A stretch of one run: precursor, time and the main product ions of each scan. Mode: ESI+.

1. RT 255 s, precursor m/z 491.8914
378.1612 999
215.1392 714
243.1306 485
225.1290 423
197.1255 388
342.2127 332
378.8517 229
453.2352 217
410.0512 215
368.9197 200
472.0529 200
163.0891 197
213.1321 197
372.1516 197
472.7228 197
460.8204 194
417.4088 185
265.0941 179
412.9792 179
430.0500 179
411.1804 176
438.7360 176
327.1576 173
346.1729 173
477.7270 167
379.1559 165
430.3227 165
489.9848 165

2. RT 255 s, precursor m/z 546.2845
233.1268 999
261.1196 553
279.1306 265
143.1195 156
376.1888 149
268.1749 122
116.0766 108
234.1342 105
227.1029 101
136.0747 68
173.1475 61
339.2330 61
383.9014 55
129.1043 53
377.7398 53
400.7769 52
199.1096 51
262.1185 51
347.8785 51
105.0407 50
169.1420 50
509.7752 49
115.0862 48
375.6918 48
392.6841 48
147.0755 48
440.7398 48
449.1010 48

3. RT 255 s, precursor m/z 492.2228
378.1611 999
215.1428 691
243.1357 455
225.1239 434
345.8337 425
197.1304 333
324.1910 326
411.1813 321
414.9418 253
412.1905 227
296.1952 225
102.0590 216
413.1493 181
436.0129 163
366.8921 161
490.2280 161
342.2061 158
452.4872 156
216.1787 149
452.3480 145
458.7790 145
216.1434 142
212.1719 140
346.1884 140
201.1152 135
354.1268 135
409.4273 135
451.0251 135

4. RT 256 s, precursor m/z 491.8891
378.1598 999
215.1393 909
243.1335 731
216.1377 362
324.1966 298
378.8250 294
244.1404 249
296.2015 218
229.1590 198
225.1177 191
342.2016 170
469.7183 163
439.3027 156
411.1786 135
245.1343 125
325.2065 125
419.6593 121
489.2657 121
197.1284 120
415.7433 115
469.2381 115
231.0630 111
379.1597 111
173.1028 106
490.2686 106
149.0246 105
436.6703 105
212.1037 103

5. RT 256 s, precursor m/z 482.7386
245.1111 999
337.2182 310
365.2136 298
366.2245 246
338.2262 192
246.1131 184
110.0708 178
480.2764 173
252.1296 159
211.1419 152
346.6894 139
155.0788 137
435.2214 118
185.1770 107
116.0704 105
246.1448 100
304.1437 93
253.1242 92
213.1201 91
405.2182 91
183.1433 86
460.9177 85
269.1639 81
277.1201 81
334.0800 81
430.0122 80
474.2399 79
436.0900 77

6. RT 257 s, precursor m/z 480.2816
155.0813 999
183.1487 716
337.2218 483
245.1118 407
240.1715 305
110.0703 236
156.0817 212
252.1323 196
223.1522 181
211.1439 173
120.0821 146
129.0999 135
365.2174 130
405.2344 129
116.0703 127
246.1123 126
340.1210 120
148.0585 107
213.1189 104
229.1680 104
184.1495 102
156.1427 98
195.1118 96
338.2178 94
294.1159 91
253.1032 88
314.1349 87
268.1658 82

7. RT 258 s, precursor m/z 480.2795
183.1474 999
155.0806 931
337.2227 777
252.1355 370
245.1126 347
268.1723 315
116.0701 196
211.1461 196
110.0730 193
338.2253 190
253.1420 152
184.1476 148
227.1036 144
360.0609 143
127.0837 140
338.2585 133
248.0692 131
229.1546 128
240.1701 128
385.2515 123
102.0565 117
224.1461 114
365.2099 112
307.7477 107
241.1706 104
359.0024 102
381.4103 102
307.0978 101

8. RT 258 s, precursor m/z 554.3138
245.1126 999
211.1435 491
183.1480 198
246.1157 134
310.2119 82
212.1474 69
169.1324 45
197.1280 44
344.1810 27
184.1522 21

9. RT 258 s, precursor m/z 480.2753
155.0795 999
183.1480 798
240.1687 451
337.2190 348
252.1349 222
245.1162 199
116.0699 193
156.0865 157
268.1611 155
127.0875 149
211.1504 128
112.0852 121
213.1227 121
338.2261 110
268.1824 109
340.0147 100
253.1274 97
287.0504 86
214.1248 84
141.1031 77
358.0653 75
476.3076 75
203.0986 69
372.2244 68
395.9594 68
347.0214 67
474.9413 66
262.0799 65

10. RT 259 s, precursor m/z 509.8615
504.2003 999
503.8632 962
197.1271 454
215.1376 440
504.5267 330
340.1999 323
243.1311 321
471.2097 319
477.5383 296
397.1868 273
156.0769 270
504.8674 261
101.0707 227
389.1717 225
471.5430 225
465.8469 218
471.2451 206
471.8712 202
458.4371 197
466.8429 197
471.5710 183
504.5728 181
489.6685 176
386.6616 167
439.1404 167
463.4788 163
247.1362 160
390.0822 160

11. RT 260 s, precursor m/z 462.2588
428.2554 999
229.1540 673
393.2509 593
209.0958 454
280.1820 398
308.1605 386
102.0576 382
169.1360 374
129.1175 370
167.0504 366
223.0593 366
113.0570 350
439.2557 326
199.1055 318
181.0981 314
394.3956 302
386.8971 295
397.7526 295
127.0349 287
197.1217 283
296.1291 279
345.0800 279
367.1933 275
185.1592 255
240.9879 251
400.9471 251
431.1796 251
304.6664 247

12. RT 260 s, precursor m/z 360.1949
120.0800 999
116.0731 495
213.1219 395
217.1303 292
121.0829 195
214.1195 116
265.0198 114
136.0741 99
110.0708 95
104.0553 91
214.0439 89
176.1186 82
103.0534 79
257.0890 78
113.0613 76
166.0606 76
102.0575 75
129.1015 73
184.1018 71
209.9251 68
171.1098 66
218.1398 66
253.0726 65
324.0608 63
234.9040 61
185.0719 60
223.0615 60
198.0800 58

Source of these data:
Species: Penicillium solitum
Acquired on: compact
Preparation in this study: Cultures grown on Cheese Curd Agar, extracted with acetonitrile, analysed by LC-MS/MS on a Bruker compact instrument.
Genotype: laeA knockout
Extract: acetonitrile
Medium: Cheese Curd Agar
Method: LC-MS/MS, Bruker compact
Study: 20200304 WT laeA P.solitum extracts
